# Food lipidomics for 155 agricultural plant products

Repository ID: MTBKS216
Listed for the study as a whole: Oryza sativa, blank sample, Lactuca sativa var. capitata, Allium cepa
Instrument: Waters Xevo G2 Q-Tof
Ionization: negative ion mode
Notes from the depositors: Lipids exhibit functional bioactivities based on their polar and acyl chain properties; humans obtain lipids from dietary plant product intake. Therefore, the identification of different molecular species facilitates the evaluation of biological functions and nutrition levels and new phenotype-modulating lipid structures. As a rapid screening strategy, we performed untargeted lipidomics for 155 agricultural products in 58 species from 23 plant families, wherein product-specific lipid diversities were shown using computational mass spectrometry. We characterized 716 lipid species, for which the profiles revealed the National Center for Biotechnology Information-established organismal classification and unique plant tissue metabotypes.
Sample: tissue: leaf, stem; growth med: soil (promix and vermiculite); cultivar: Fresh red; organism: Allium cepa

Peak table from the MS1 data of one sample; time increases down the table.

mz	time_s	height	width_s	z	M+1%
322.7188	159	3.9e2	4	-	-
223.8418	160	3.8e2	2	-	-
182.8367	160	2.3e2	3	-	-
1014.5751	160	4.1e2	1	-	-
255.8233	161	6.2e2	3	-	-
280.2334	161	4.5e2	2	-	-
671.4683	161	6.0e2	2	-	-
672.4680	161	4.2e2	3	-	-
760.2514	161	4.0e2	2	-	-
987.5472	161	6.7e2	4	1	63
169.8767	161	2.9e2	3	-	-
144.8827	161	2.5e2	3	-	-
101.9344	161	3.3e2	2	-	-
160.8419	161	3.0e2	3	-	-
661.4002	161	2.1e2	4	-	-
645.4150	162	6.8e2	4	1	57
691.4362	162	3.4e2	5	-	-
840.4687	162	3.3e2	4	-	-
1013.5742	162	2.0e2	2	-	-
115.9247	162	4.4e2	1	-	-
985.5339	162	3.3e2	4	-	-
1014.5662	162	3.2e2	2	-	-
106.0424	162	2.0e2	7	-	-
998.5814	162	7.1e2	3	1	40
134.8966	162	2.3e2	2	-	-
995.5570	162	6.8e2	3	1	96
322.7179	162	3.3e2	3	-	-
964.4763	162	2.6e2	2	-	-
257.8188	163	7.1e2	3	-	-
261.8917	163	6.6e2	2	-	-
968.5796	163	5.3e2	1	-	-
137.0115	163	2.7e2	1	-	-
803.4936	163	2.3e2	2	-	-
839.4697	163	8.0e2	3	-	-
153.8688	163	2.3e2	2	-	-
842.4593	163	2.2e2	2	-	-
732.4543	163	6.3e2	4	-	-
951.5619	163	6.3e2	2	-	-
866.4945	163	4.7e2	2	-	-
950.5602	163	2.8e2	3	-	-
101.9298	163	2.5e2	1	-	-
989.5377	163	2.1e2	3	-	-
731.4526	164	6.9e2	5	-	-
963.4764	164	3.5e2	3	-	-
762.2363	164	3.0e2	2	-	-
949.5424	164	3.8e2	2	-	-
635.3839	164	3.4e2	2	-	-
134.0340	164	2.7e2	2	-	-
645.4222	164	2.5e2	3	-	-
557.1118	164	4.1e2	2	-	-
199.8052	164	4.0e2	2	-	-
996.5725	164	3.7e2	1	-	-
219.9524	164	3.3e2	2	-	-
124.0553	164	2.8e2	4	-	-
466.3067	164	6.2e2	1	-	-
831.4816	165	6.4e2	1	-	-
686.4323	165	2.0e2	2	-	-
123.0593	165	2.6e2	4	-	-
160.8402	165	2.0e2	6	-	-
465.3059	165	8.2e2	3	-	-
221.8422	165	7.4e2	5	-	-
320.7146	165	3.9e2	2	-	-
695.4600	166	5.4e2	2	-	-
101.9326	166	2.8e2	5	-	-
906.4223	167	2.0e2	3	-	-
755.4372	167	2.0e2	5	-	-
858.4496	168	5.2e2	4	-	-
199.8093	168	3.3e2	3	-	-
829.4810	168	2.6e2	4	-	-
858.4372	169	4.5e2	5	-	-
691.4315	169	4.0e2	4	-	-
106.0390	169	2.6e2	3	-	-
116.9271	169	2.3e2	3	-	-
672.4656	169	2.8e2	4	-	-
848.5191	169	2.4e2	2	-	-
755.4586	169	2.1e2	2	-	-
263.8889	170	2.8e2	3	-	-
856.5391	170	3.7e2	6	-	-
142.8810	170	3.3e2	4	-	-
148.0521	170	2.0e2	2	-	-
261.8923	170	3.3e2	5	-	-
162.8384	170	3.0e2	7	-	-
787.4824	170	7.8e2	2	-	-
669.4525	170	5.8e2	3	-	-
693.4414	171	3.8e2	2	-	-
695.4756	171	5.6e2	3	-	-
786.4923	171	4.4e2	2	-	-
160.8435	171	3.7e2	2	-	-
200.8574	171	2.0e2	1	-	-
475.3066	171	5.0e2	2	-	-
199.8088	171	3.8e2	1	-	-
829.4670	172	3.6e2	2	-	-
850.5162	172	2.6e2	3	-	-
762.2454	172	2.2e2	3	-	-
759.4779	172	6.4e2	3	-	-
257.8204	172	5.3e2	3	-	-
322.7194	172	3.9e2	3	-	-
137.0078	172	2.9e2	1	-	-
322.7167	172	3.9e2	3	-	-
697.4827	172	3.0e2	2	-	-
